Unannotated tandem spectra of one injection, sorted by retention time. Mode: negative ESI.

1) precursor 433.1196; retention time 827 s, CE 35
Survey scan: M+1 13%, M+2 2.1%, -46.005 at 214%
ProductMz,Intensity
341.4010,4
345.1180,99
389.1121,100
415.3993,34

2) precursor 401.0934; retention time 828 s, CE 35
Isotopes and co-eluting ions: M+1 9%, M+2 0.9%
ProductMz,Intensity
191.4819,100

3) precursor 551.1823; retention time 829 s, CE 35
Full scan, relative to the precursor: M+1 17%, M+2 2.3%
ProductMz,Intensity
209.0306,100

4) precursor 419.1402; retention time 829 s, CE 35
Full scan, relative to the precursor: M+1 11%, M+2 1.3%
ProductMz,Intensity
129.0086,2
158.9760,2
209.0819,100
337.2740,8
357.3628,1
401.3326,3

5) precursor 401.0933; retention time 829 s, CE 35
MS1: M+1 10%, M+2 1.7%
ProductMz,Intensity
209.2040,100
269.3702,82
357.6672,77

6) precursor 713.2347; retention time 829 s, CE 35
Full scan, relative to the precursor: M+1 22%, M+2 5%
ProductMz,Intensity
208.9913,100
503.2176,42

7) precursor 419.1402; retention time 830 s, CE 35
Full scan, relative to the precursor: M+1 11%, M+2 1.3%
ProductMz,Intensity
209.1139,100
210.0580,71
259.0426,5
292.2421,6
305.2671,10
338.3062,3
402.0718,24

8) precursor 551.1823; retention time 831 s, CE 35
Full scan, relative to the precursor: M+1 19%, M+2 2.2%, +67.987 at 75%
ProductMz,Intensity
209.1924,100
507.1287,20
508.1335,14
533.4089,7

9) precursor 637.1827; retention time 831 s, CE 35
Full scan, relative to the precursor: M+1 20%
ProductMz,Intensity
277.1303,7
283.2170,4
295.1681,100
337.1833,42
436.8463,2
532.9000,6
619.1102,6

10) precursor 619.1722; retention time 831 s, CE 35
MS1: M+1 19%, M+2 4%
ProductMz,Intensity
317.2219,2
393.2655,2
411.2158,7
429.3082,87
453.2637,8
471.2785,37
493.2460,2
499.3226,2
525.2944,10
543.3235,52
569.4036,4
575.3187,6
587.2180,100
601.3354,25

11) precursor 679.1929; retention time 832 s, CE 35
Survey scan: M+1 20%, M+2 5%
ProductMz,Intensity
363.2563,33
503.1827,24
548.0915,56
661.0958,100

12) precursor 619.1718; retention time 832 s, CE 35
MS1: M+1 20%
ProductMz,Intensity
317.1483,4
339.2625,2
393.2059,2
411.1430,8
429.2281,96
453.2872,6
471.3263,37
493.1205,2
525.2289,11
543.3074,60
569.2660,6
575.4020,7
587.2568,100
601.2676,26

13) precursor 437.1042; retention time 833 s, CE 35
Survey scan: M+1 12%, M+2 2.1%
ProductMz,Intensity
128.1587,1
243.2683,9
261.0492,100
291.2530,3
296.3003,2
299.2400,5
302.1878,10
305.1135,6
337.2097,4
343.0009,2
377.1850,3
419.3192,8

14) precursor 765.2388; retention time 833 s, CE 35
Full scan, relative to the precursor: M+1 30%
ProductMz,Intensity
225.0425,5
243.1145,33
261.1355,100
281.3279,2
337.2397,15
383.1496,5
397.4395,2
471.0813,3
543.2164,3
547.1670,2
603.3681,5
721.6157,2
723.1730,2
747.3892,6

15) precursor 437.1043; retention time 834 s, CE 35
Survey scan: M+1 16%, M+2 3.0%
ProductMz,Intensity
243.0780,32
256.8164,48
279.0532,64
282.0466,100
305.1172,51
316.8168,18
336.9343,71
382.0911,38
418.3310,26

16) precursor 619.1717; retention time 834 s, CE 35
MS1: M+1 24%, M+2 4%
ProductMz,Intensity
317.1404,1
339.2137,1
361.1222,1
411.3036,7
429.2167,91
453.2844,7
457.1584,1
471.2863,33
525.3574,9
543.2540,52
569.3279,4
575.3814,6
587.3246,100
601.2799,30

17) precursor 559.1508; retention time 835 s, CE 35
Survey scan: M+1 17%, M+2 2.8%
ProductMz,Intensity
174.9347,11
284.3052,5
297.0967,7
307.2124,7
346.2283,5
347.2184,19
359.8817,4
381.1381,7
383.3020,100
443.2181,15
477.4104,5
497.4044,6
540.1048,4
541.2842,19

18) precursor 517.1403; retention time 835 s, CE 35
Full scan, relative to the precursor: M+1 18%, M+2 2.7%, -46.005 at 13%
ProductMz,Intensity
297.9567,47
429.7145,47
473.1817,51
473.8086,31
499.3421,100

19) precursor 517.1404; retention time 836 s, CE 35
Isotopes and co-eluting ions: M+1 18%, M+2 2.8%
ProductMz,Intensity
175.0903,20
237.1482,9
257.2176,15
315.1740,26
429.3091,20
455.3112,22
472.3374,19
499.4257,100

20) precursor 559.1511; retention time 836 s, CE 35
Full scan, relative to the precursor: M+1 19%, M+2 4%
ProductMz,Intensity
227.2702,15
315.2115,10
342.9229,12
351.3745,32
367.0972,7
383.0737,100
423.3607,20
428.2561,24
440.3198,14
467.4375,63
477.0895,61
505.1394,7
515.4881,12

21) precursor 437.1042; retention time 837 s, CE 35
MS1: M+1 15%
ProductMz,Intensity
255.9919,8
302.9886,23
304.9095,4
319.0829,7
333.3472,8
343.1032,10
373.1454,8
374.9398,42
376.2329,10
418.9566,100
420.0417,19

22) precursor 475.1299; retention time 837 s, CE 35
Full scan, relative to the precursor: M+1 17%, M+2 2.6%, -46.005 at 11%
ProductMz,Intensity
133.1452,9
179.8925,9
209.0836,4
256.2468,5
259.1084,4
281.2135,4
299.1289,100
319.2970,5
337.2013,14
341.1108,6
359.3065,4
431.3870,7
456.2984,5
457.1578,35

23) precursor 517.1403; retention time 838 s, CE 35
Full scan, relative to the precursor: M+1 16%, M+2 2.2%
ProductMz,Intensity
308.1113,32
388.2106,100
430.1647,16
499.3630,63

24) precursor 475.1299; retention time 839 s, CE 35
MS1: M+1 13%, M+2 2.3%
ProductMz,Intensity
132.9008,18
299.0790,100
315.2576,9
327.1938,7
337.2923,22
341.1349,19
342.0789,7
413.3871,11
427.2708,15
431.2050,8
439.1745,20
440.4029,8
456.3642,29
457.4435,56

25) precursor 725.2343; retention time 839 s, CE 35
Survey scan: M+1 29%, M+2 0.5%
ProductMz,Intensity
383.2476,100

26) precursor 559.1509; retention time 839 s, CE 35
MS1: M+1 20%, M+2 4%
ProductMz,Intensity
245.0946,5
257.0963,9
307.1789,3
383.1199,100
396.8972,4
425.3328,14
429.0557,20
443.2757,6
457.4428,5
465.4028,11
477.1827,5
497.0646,21
515.5158,19
541.2993,49

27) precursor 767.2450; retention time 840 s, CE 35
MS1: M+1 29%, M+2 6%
ProductMz,Intensity
383.2324,100
425.1688,2
557.2876,2
583.1559,1
605.5730,1
672.1824,2
723.2167,1
748.3225,2

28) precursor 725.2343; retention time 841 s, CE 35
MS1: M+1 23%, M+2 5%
ProductMz,Intensity
383.2492,100

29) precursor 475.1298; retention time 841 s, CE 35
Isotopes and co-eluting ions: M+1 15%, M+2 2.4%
ProductMz,Intensity
154.0997,7
299.0829,5
300.2211,12
323.1747,7
325.0424,12
329.0705,6
338.2997,5
340.6606,6
342.2416,6
372.1473,8
389.2162,100
391.8079,6
432.3545,5
458.2939,24

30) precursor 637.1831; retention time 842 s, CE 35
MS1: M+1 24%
ProductMz,Intensity
295.2032,100
328.1221,10
337.1688,13
364.1867,3
368.1469,2
384.3380,5
445.0646,3
472.7403,4
533.1651,2
547.1152,3
583.3173,2
601.3688,3
605.4064,2
619.1298,6

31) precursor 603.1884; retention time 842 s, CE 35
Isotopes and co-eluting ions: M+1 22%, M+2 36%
ProductMz,Intensity
361.2267,4
377.2659,7
378.9949,4
411.2922,12
427.1693,8
439.3719,5
469.2491,8
471.3607,35
504.2099,6
525.1846,5
543.3622,100
570.7903,5
571.5121,4
585.2471,13

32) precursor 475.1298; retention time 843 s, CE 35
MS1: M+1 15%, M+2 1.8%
ProductMz,Intensity
154.0704,13
299.0601,29
299.9818,10
325.2731,17
341.0817,23
342.0883,7
371.2601,8
388.0851,13
389.1913,100
399.2136,7
410.0675,20
440.1538,9
457.3551,31
458.2889,43

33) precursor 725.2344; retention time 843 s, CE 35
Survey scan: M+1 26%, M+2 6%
ProductMz,Intensity
383.2016,100

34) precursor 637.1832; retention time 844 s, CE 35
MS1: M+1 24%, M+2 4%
ProductMz,Intensity
236.0620,2
295.2265,100
328.1884,3
337.2267,11
430.9047,4
431.9739,3
451.8145,2
461.2621,4
491.5352,2
521.0341,4
575.4914,2
593.4172,6
618.3258,7
619.2612,7

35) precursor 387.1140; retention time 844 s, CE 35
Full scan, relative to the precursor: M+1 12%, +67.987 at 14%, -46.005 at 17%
ProductMz,Intensity
341.1442,100

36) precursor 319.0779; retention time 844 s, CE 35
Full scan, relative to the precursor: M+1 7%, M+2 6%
ProductMz,Intensity
239.0669,29
301.0346,100

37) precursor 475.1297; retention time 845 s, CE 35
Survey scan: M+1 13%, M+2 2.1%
ProductMz,Intensity
153.9690,14
207.0361,6
279.9405,7
299.2982,19
305.2335,5
323.0905,11
341.6623,38
385.2726,7
386.2055,6
388.3027,18
389.2108,100
440.1861,25
457.2660,40
458.2910,43

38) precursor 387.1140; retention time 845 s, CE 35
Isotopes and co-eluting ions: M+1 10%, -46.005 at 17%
ProductMz,Intensity
341.1101,100

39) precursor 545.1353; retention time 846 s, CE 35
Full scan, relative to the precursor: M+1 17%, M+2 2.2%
ProductMz,Intensity
203.1276,72
207.0996,88
282.9870,11
298.9655,8
341.0577,58
369.2717,75
411.3058,21
436.2405,9
465.4711,15
485.3196,50
501.6661,19
503.1038,22
509.1519,15
527.2456,100

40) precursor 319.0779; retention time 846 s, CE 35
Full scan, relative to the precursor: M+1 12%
ProductMz,Intensity
239.0630,31
283.1761,2
301.0288,100

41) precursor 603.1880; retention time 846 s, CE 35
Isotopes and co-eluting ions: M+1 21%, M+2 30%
ProductMz,Intensity
263.1649,5
321.1845,7
344.1113,4
362.2158,4
411.1806,5
439.1897,9
469.4788,4
471.2098,21
511.1234,12
525.2781,9
543.3531,100
559.2942,4
570.3517,4
585.3069,15

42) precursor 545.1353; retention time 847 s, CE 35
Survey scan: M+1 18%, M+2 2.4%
ProductMz,Intensity
170.9514,4
202.9998,39
207.2363,11
242.8801,10
263.0531,7
327.2702,25
345.0576,27
369.3416,100
411.1835,3
426.3289,10
428.4731,10
429.3653,7
485.2425,14
527.2698,44

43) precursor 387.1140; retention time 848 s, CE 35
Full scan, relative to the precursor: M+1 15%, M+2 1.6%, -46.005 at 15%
ProductMz,Intensity
341.1767,100

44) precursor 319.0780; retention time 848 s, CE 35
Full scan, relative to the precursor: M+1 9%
ProductMz,Intensity
239.0323,33
259.0479,2
283.0747,1
301.0709,100

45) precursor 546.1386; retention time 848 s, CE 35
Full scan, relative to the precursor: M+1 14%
ProductMz,Intensity
156.9205,14
162.1084,15
203.0240,100
204.0899,70
245.1612,11
251.0302,12
323.9764,15
342.1296,75
369.1493,21
370.0115,33
411.7676,13
510.1808,35
527.3122,23
528.1106,65

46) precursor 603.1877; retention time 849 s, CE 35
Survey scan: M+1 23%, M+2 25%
ProductMz,Intensity
261.0565,7
289.0873,7
306.9911,10
362.2486,6
421.1682,17
442.3425,5
471.2462,32
505.3401,6
512.8551,5
522.3195,6
525.2367,17
543.2214,100
549.3638,6
585.2211,12

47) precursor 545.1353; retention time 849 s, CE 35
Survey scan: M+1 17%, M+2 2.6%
ProductMz,Intensity
171.0152,2
174.9457,5
203.0312,100
207.1651,3
242.8563,2
341.2546,5
369.3017,27
387.1080,3
411.3928,3
465.3068,4
485.2619,4
500.3110,2
503.3336,3
527.3240,34

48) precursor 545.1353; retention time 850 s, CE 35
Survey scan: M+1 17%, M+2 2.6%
ProductMz,Intensity
160.1619,17
175.0668,4
203.0515,100
204.1355,93
207.2404,7
342.1177,29
346.0847,8
369.1343,56
370.3446,11
399.1209,11
458.0032,12
499.7958,11
503.3941,6
528.1248,86

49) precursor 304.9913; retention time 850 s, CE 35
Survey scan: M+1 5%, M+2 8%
ProductMz,Intensity
115.0116,7
132.9339,100
200.0357,2
201.1460,1
242.2225,1
243.0516,2
245.0005,1
260.0778,7
261.0711,2
286.1521,2
287.2403,2

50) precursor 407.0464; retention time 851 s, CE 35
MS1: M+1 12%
ProductMz,Intensity
203.0846,38
227.1075,12
235.1771,66
251.2618,24
265.0177,25
271.1374,26
273.0993,30
290.0404,13
389.0428,100

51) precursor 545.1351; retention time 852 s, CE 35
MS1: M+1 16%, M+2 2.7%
ProductMz,Intensity
157.1482,23
203.0916,100
204.1176,41
208.1315,4
243.2492,7
342.0889,76
369.2983,22
370.4529,11
412.0734,22
470.3732,7
485.9180,5
502.2180,30
527.3778,8
528.3079,27

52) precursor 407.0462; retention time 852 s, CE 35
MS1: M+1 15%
ProductMz,Intensity
152.9761,15
161.9393,18
181.8228,45
203.0950,100
233.2029,42
287.3224,20
296.9944,50
309.2620,94
364.2491,27
369.3753,12
389.1835,25

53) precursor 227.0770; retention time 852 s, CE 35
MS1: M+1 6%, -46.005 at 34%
ProductMz,Intensity
181.0853,100

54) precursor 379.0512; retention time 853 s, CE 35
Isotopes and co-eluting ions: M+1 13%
ProductMz,Intensity
114.9815,6
127.9304,10
132.8966,15
203.0437,94
217.1265,6
241.2019,9
242.0677,7
275.1622,15
281.0962,5
318.8998,4
341.2658,100
343.0741,17
347.0663,5
360.9593,20

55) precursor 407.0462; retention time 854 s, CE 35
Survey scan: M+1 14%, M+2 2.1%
ProductMz,Intensity
141.0328,23
184.8638,13
203.0464,100
217.2753,14
221.0329,12
229.2025,6
264.0819,9
265.1201,7
275.0315,7
307.1651,9
362.2243,5
363.2663,19
369.2047,9
388.9774,40

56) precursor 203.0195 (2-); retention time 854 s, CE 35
ProductMz,Intensity
68.9949,37
70.9898,4
72.8772,10
78.9870,4
86.9816,14
97.0218,100
98.9581,4
110.9619,3
114.9249,43
116.9606,4
129.0391,10
140.9060,84
159.0681,8
184.9380,14

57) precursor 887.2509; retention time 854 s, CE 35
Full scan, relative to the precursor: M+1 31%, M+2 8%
ProductMz,Intensity
383.2616,27
499.1864,20
579.2334,23
605.3709,25
643.6736,7
645.2114,100
683.5756,12
799.6432,21
808.5208,54
869.1756,18

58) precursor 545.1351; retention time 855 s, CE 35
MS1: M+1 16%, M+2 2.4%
ProductMz,Intensity
203.0885,50
204.1579,10
205.1168,35
244.9002,5
321.3015,4
343.1818,40
375.1146,7
386.9283,5
401.1426,2
413.1334,100
428.0044,6
457.0339,17
500.8093,4
528.9020,7

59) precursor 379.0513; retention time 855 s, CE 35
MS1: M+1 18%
ProductMz,Intensity
132.9469,5
203.0206,83
204.9058,10
211.0671,13
217.2078,37
241.1348,16
289.0093,5
293.1219,5
294.0306,4
334.9095,16
341.2267,100
343.3572,8
347.2613,5
361.0232,35

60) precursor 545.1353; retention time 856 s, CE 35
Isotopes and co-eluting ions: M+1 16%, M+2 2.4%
ProductMz,Intensity
203.0608,22
204.1170,16
204.9820,8
255.1186,3
342.2756,1
343.0622,23
387.8281,3
413.0477,100
436.3809,2
443.1915,4
456.0671,2
457.0363,3
503.2531,2
529.2251,4

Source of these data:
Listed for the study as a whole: Petroselinum crispum, blank sample
Mass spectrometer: LTQ-FT (Thermo Fisher Scientific)
Run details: tissue: root; organism: Petroselinum crispum; treatment: cultivation shelf grown, 34S labeled; cultivar: Paramount
Study: LC-MS analysis of parsley
